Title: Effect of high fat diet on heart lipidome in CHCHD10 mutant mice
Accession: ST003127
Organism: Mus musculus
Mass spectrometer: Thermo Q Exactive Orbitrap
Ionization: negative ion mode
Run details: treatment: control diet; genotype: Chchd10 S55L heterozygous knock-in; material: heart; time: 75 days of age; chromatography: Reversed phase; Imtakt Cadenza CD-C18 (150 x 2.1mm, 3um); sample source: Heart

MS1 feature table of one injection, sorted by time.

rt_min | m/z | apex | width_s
1.97 | 732.8780 | 8.7e4 | 7
1.99 | 558.9896 | 5.4e5 | 6
1.99 | 612.9207 | 4.4e5 | 6
1.99 | 440.0285 | 3.9e5 | 6
1.99 | 456.0025 | 3.7e5 | 7
1.99 | 580.9723 | 3.6e5 | 6
1.99 | 436.0981 | 3.4e5 | 7
1.99 | 347.0707 | 3.2e5 | 6
1.99 | 499.0518 | 3.1e5 | 5
1.99 | 347.1131 | 3.0e5 | 6
1.99 | 593.0154 | 2.8e5 | 5
1.99 | 354.9657 | 2.7e5 | 6
1.99 | 325.0325 | 2.7e5 | 7
1.99 | 305.0472 | 2.7e5 | 6
1.99 | 251.0180 | 2.7e5 | 6
1.99 | 259.9403 | 2.6e5 | 8
1.99 | 304.0710 | 2.6e5 | 6
1.99 | 577.0414 | 2.4e5 | 5
1.99 | 438.9271 | 2.4e5 | 7
1.99 | 452.1380 | 2.4e5 | 5
1.99 | 333.9771 | 2.3e5 | 8
1.99 | 598.9436 | 2.3e5 | 6
1.99 | 576.9614 | 2.3e5 | 7
1.99 | 471.9877 | 2.3e5 | 7
1.99 | 505.1063 | 2.0e5 | 6
1.99 | 523.9916 | 2.0e5 | 7
1.99 | 420.1255 | 1.9e5 | 6
1.99 | 477.9953 | 1.9e5 | 6
1.99 | 435.9710 | 1.8e5 | 5
1.99 | 520.0599 | 1.8e5 | 7
1.99 | 529.9366 | 1.8e5 | 5
1.99 | 503.9771 | 1.8e5 | 3
1.99 | 488.0029 | 1.7e5 | 5
1.99 | 672.9818 | 1.7e5 | 6
1.99 | 491.9807 | 1.7e5 | 5
1.99 | 498.0320 | 1.7e5 | 6
1.99 | 618.9799 | 1.6e5 | 5
1.99 | 410.1274 | 1.6e5 | 5
1.99 | 331.0554 | 1.6e5 | 7
1.99 | 413.1430 | 1.6e5 | 6
1.99 | 594.0623 | 1.6e5 | 6
1.99 | 521.0342 | 1.6e5 | 5
1.99 | 343.0036 | 1.6e5 | 6
1.99 | 603.0020 | 1.5e5 | 6
1.99 | 296.0214 | 1.5e5 | 8
1.99 | 419.0224 | 1.5e5 | 7
1.99 | 462.0585 | 1.4e5 | 6
1.99 | 533.9109 | 1.3e5 | 6
1.99 | 628.1774 | 1.3e5 | 7
1.99 | 657.0073 | 1.3e5 | 7
1.99 | 718.0302 | 1.3e5 | 5
1.99 | 737.9337 | 1.2e5 | 5
1.99 | 434.9964 | 1.2e5 | 6
1.99 | 587.0275 | 1.2e5 | 6
1.99 | 504.0867 | 1.1e5 | 7
1.99 | 315.0813 | 1.0e5 | 7
1.99 | 299.0972 | 8.7e4 | 8
1.99 | 471.0448 | 8.3e4 | 7
2.01 | 336.0916 | 4.7e5 | 6
2.01 | 302.0665 | 4.7e5 | 7
2.01 | 471.0709 | 4.6e5 | 9
2.01 | 282.0846 | 4.4e5 | 9
2.01 | 348.1049 | 3.8e5 | 5
2.01 | 295.0008 | 3.3e5 | 7
2.01 | 391.1047 | 3.0e5 | 6
2.01 | 268.0707 | 2.5e5 | 8
2.01 | 315.0717 | 2.4e5 | 7
2.01 | 352.0820 | 1.9e5 | 5
2.01 | 390.1160 | 1.5e5 | 6
2.01 | 635.0253 | 1.4e5 | 8
2.01 | 421.9937 | 1.4e5 | 7
2.01 | 304.0633 | 1.3e5 | 6
2.01 | 225.0618 | 1.2e5 | 10
2.01 | 230.0072 | 1.2e5 | 9
2.01 | 330.0707 | 1.2e5 | 8
2.01 | 385.1479 | 1.2e5 | 5
2.01 | 394.1027 | 1.1e5 | 9
2.01 | 414.1271 | 1.1e5 | 7
2.01 | 295.9850 | 1.0e5 | 6
2.01 | 280.0114 | 8.7e4 | 7
2.01 | 775.8915 | 8.4e4 | 6
2.01 | 295.0652 | 8.2e4 | 6
2.01 | 379.1010 | 7.8e4 | 9
2.01 | 236.4779 | 7.1e4 | 7
2.03 | 298.0240 | 5.9e5 | 7
2.03 | 312.0953 | 5.5e5 | 8
2.03 | 372.1054 | 2.5e5 | 6
2.03 | 310.0783 | 2.0e5 | 6
2.03 | 452.0829 | 1.7e5 | 7
2.03 | 209.0668 | 1.7e5 | 6
2.03 | 319.0785 | 1.6e5 | 6
2.03 | 306.0589 | 1.4e5 | 7
2.03 | 462.1923 | 1.1e5 | 7
2.03 | 535.1550 | 9.5e4 | 3
2.03 | 398.1432 | 8.2e4 | 6
2.03 | 283.0686 | 7.3e4 | 6
2.03 | 406.0197 | 6.6e4 | 8
2.03 | 273.1459 | 5.2e4 | 12
2.05 | 208.9859 | 4.2e5 | 12
2.05 | 228.0644 | 2.0e5 | 18
